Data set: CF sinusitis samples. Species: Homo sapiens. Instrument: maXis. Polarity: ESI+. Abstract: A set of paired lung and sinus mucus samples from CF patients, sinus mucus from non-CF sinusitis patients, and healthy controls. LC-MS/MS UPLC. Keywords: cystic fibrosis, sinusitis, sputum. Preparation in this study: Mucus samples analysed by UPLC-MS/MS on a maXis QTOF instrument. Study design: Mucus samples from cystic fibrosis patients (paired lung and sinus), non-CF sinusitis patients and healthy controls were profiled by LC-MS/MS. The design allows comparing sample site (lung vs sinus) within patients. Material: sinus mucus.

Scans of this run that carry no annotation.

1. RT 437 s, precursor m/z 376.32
strong (>30%): 294.90 276.89 258.88 297.44 309.87 327.89 320.86 216.88 172.96 260.88 291.90 311.88 279.01 300.86 149.10 255.85 263.91 334.88 183.05 292.91 309.89 268.92 274.89
medium (5-30%): 273.85 277.53 171.12 329.19 135.08

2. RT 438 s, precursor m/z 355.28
strong (>30%): 355.28 230.93 287.02 194.91 212.93 288.90 302.41 109.97 205.40 280.93 165.17 242.92 275.90 143.10 312.91
medium (5-30%): 258.87 330.23 216.93 196.90 276.89 306.89 234.93 338.34 221.05 222.91 240.91 266.90 200.93

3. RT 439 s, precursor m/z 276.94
strong (>30%): 218.92 134.94 178.96 267.92 226.97 222.93 186.91 153.96 127.49 236.39 208.43 236.92 240.44 99.98 253.92 162.95 248.99 198.93 229.11 219.92 231.94 155.92 234.95 133.03 204.98 253.04 211.99 189.04

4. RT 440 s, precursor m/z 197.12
strong (>30%): 156.96 176.98 158.97 174.97 134.94 138.95 143.46 146.59
medium (5-30%): 112.99 144.96 140.96 185.11 177.98 143.99 170.96 194.92 124.94 157.96 116.93 175.96 184.97 97.25 116.98 93.07 152.95 105.01 131.00 179.35

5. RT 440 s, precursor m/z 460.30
strong (>30%): 458.42 460.31 424.13 401.85 421.31 230.93 358.86 292.91 386.86 422.05 174.15 182.07 326.33 457.35 413.08 414.84 350.88 381.35 366.87 173.02 409.32 178.05 332.89 412.85 406.90
medium (5-30%): 458.37 335.13 158.97

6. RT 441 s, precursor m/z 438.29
strong (>30%): 438.29 438.21 394.90 311.84 372.98 375.84 133.09 300.91 384.88 390.86
medium (5-30%): 158.97 337.23 348.09 273.15 376.81 262.25 347.21 354.08 377.84 380.38 360.87 362.21 302.91 342.91 354.84 436.16 393.22 394.85

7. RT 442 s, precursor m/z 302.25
strong (>30%): 216.92 203.92 270.43 107.05 239.97 149.10 212.92 238.92 171.03 197.05 145.10 225.96 254.94 247.06 107.08 120.09 256.11 176.94 290.90 111.12 133.10 270.96 205.38 212.24 154.98 224.04 245.91 173.02

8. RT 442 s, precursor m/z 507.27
strong (>30%): 507.27
medium (5-30%): 445.47 348.88 390.88 505.35 417.85 333.87 372.89 427.33 369.34 418.33 406.84 184.16 189.04 337.88 474.86 256.96 239.10 395.40 504.34 322.87 348.91 422.80 220.93 503.36 507.33 359.19 313.91

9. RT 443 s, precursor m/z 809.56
strong (>30%): 809.56 185.09
medium (5-30%): 125.00 135.10 672.70 717.66 184.07 339.29 208.01 685.75 806.57 158.96 480.87 560.17 433.29 623.08 809.72 809.67 524.32 478.32 569.24 313.20 507.27 646.72 742.91 639.73 377.26 697.71

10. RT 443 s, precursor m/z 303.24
strong (>30%): 133.10 95.09 131.09 119.09 141.07 234.93 147.11 218.86 209.14 175.12 213.17 200.95 199.12 135.08 121.10 122.10 241.87 132.09 195.08 252.95 143.09 135.12 138.10 183.12 211.00 249.90 113.06 242.93

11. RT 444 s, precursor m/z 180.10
strong (>30%): 158.97 136.12 124.05 134.94 95.54 176.97 153.13 112.95 162.96 143.00 136.94 102.18 140.95 152.05 122.95 150.95 137.49 138.12

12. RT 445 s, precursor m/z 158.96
strong (>30%): 146.09 106.97 153.49 115.97 101.95 134.94 122.95 116.93
medium (5-30%): 145.08

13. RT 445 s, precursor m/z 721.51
strong (>30%): 721.51
medium (5-30%): 422.86 184.08 153.05 685.74 542.78 465.81 495.84 342.94 563.72 187.07 566.93 548.77 613.75 345.22 612.77 243.07 632.24 721.43 353.26 387.28 449.86 610.76 665.38 590.76 567.86 589.79 673.10

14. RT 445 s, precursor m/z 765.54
strong (>30%): 765.54 184.07 135.00 120.97 628.71 377.26 579.53 491.21 629.75 343.23 356.88 597.07 687.11 654.75 577.51 292.91 463.80 703.06 143.57 675.78
medium (5-30%): 464.57 507.28 515.83 725.54 492.94 347.20 534.77 650.80

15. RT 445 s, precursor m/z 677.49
strong (>30%): 677.48
medium (5-30%): 184.07 245.57 597.82 517.81 270.99 595.77 277.16 544.77 611.73 104.11 377.26 355.16 493.12
weak (<5%): 575.10 673.18 604.72 556.76 593.76 526.75 551.39 295.20 545.93 551.80 587.25 369.17 534.74 605.75

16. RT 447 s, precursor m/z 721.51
strong (>30%): 721.52
medium (5-30%): 184.08 721.61 550.80 655.75 158.98 588.75 282.28 385.20 512.81 608.74 626.74 559.76 173.99 579.84 636.92 226.95 195.06 327.15 565.08 524.78 719.44 476.81 716.03 588.81 496.98 712.14
weak (<5%): 626.78

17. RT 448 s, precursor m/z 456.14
strong (>30%): 399.08 417.09 433.12 419.09 401.08 418.10
medium (5-30%): 435.12 325.32 371.08 195.10 282.52 400.08 114.09 174.15 223.03 138.13 357.23 322.89 329.01 443.02 273.90 220.97 323.13 335.88 376.81 339.38 359.03 299.04

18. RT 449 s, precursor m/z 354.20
strong (>30%): 303.19 285.17 267.17 286.18
medium (5-30%): 186.93 304.19 212.15 243.13 222.91 266.91 113.08 233.11 229.13 258.92 219.05 265.14 175.06 231.94 276.89 100.99 214.94 354.41 181.04 270.17 319.89 321.19 271.15 135.01

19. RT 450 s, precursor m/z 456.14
strong (>30%): 417.09 399.08 401.08 433.11 369.07 436.11 339.23 230.92 326.23 369.39 327.53 370.07 302.15 329.03 317.07 331.02 341.31 456.23 147.02 239.09 419.10 298.87 135.05 230.99 257.01 377.06 397.12 400.08

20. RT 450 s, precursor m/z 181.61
strong (>30%): 140.96 137.07 142.99 134.94 118.95 122.95 154.99 101.95 138.96 135.94 135.10 176.98 99.93
medium (5-30%): 143.97 113.96 98.99 144.57 119.23

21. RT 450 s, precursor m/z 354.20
strong (>30%): 267.17 308.91 303.18 234.94 212.92 294.87 313.91 309.92 261.94 286.17 289.17 121.00 197.05 196.92 222.90 294.90 300.40 301.70 258.88 285.18 184.07 304.19
medium (5-30%): 332.22 157.94 271.17 107.09 159.12 194.91

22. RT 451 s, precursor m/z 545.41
strong (>30%): 545.41
medium (5-30%): 444.95 376.48 356.90
weak (<5%): 426.84 336.89 439.14 348.50 545.52 293.91 450.82 267.23 465.04 414.81 344.84 158.91 276.91 474.84 545.55 485.12 271.99 429.15 107.12 225.02 258.16 339.48 422.82 539.91

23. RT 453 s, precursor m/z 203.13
strong (>30%): 131.00 150.02
medium (5-30%): 171.97 131.97 148.12 167.03 95.09 142.98 172.44 161.96 118.95 170.96 172.03 116.93 149.01 201.14 154.98 191.00 98.98 112.99 176.99
weak (<5%): 190.98

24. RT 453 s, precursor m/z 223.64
strong (>30%): 131.00
medium (5-30%): 149.01 112.99 158.97 100.99 119.01 130.77 167.02 181.64 177.98 202.97 98.96 136.10 98.98 140.96 195.01 201.45 181.95 97.99 148.10 123.12 141.96 180.95 112.03 113.99 142.97 109.11 61.32

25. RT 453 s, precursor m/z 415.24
strong (>30%): 313.21 295.20 331.22
medium (5-30%): 332.22 314.21 137.02 296.20 315.22 112.99 218.94 294.90 324.34 316.21 363.26 338.36 243.13 177.01 258.95 269.91 192.97 279.21 380.39 149.01 178.02 331.12 267.16 335.23 97.10

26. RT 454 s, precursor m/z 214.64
strong (>30%): 131.00 160.62 149.01 134.98 132.01 140.59 125.98 158.93 146.92 147.08 98.98 200.95 179.04 174.97 198.92
medium (5-30%): 129.44 157.01 135.05 136.94 158.09

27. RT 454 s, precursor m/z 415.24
strong (>30%): 313.21 331.22 295.20
medium (5-30%): 112.99 265.12 150.53 290.89 219.92 252.13 363.02 289.90 131.00 155.03 174.87 299.09 322.21 413.30 225.12 305.06 363.25 209.08 296.20 302.89 173.06 318.22 119.01 338.22 109.10

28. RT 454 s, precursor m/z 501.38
strong (>30%): 501.38
weak (<5%): 194.94 392.18 351.22 249.08 420.81 305.16 350.85 458.82 171.06 310.14 401.19 331.22 297.20 297.12 388.83 501.63 210.91 329.13 338.90 295.20 407.92 360.71 411.24 501.54 437.12 309.18 396.84

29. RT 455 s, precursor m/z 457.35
strong (>30%): 457.35
weak (<5%): 331.22 360.85 295.20 337.20 306.87 310.92 369.24 193.09 370.25 359.53 377.89 313.21 339.22 407.21 278.25 350.87 396.87 188.92 328.44 342.88 426.94 452.93 59.05 264.89 351.04 357.05 256.03

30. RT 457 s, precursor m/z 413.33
strong (>30%): 413.33
medium (5-30%): 313.21 295.19 314.21 331.22 334.86 314.85 201.09 274.94 351.87 217.12 246.89 198.97 371.16 184.07 124.99 368.89 354.86 232.93 337.22 332.86 413.26 413.38 217.11 296.21 292.91 321.39 112.99
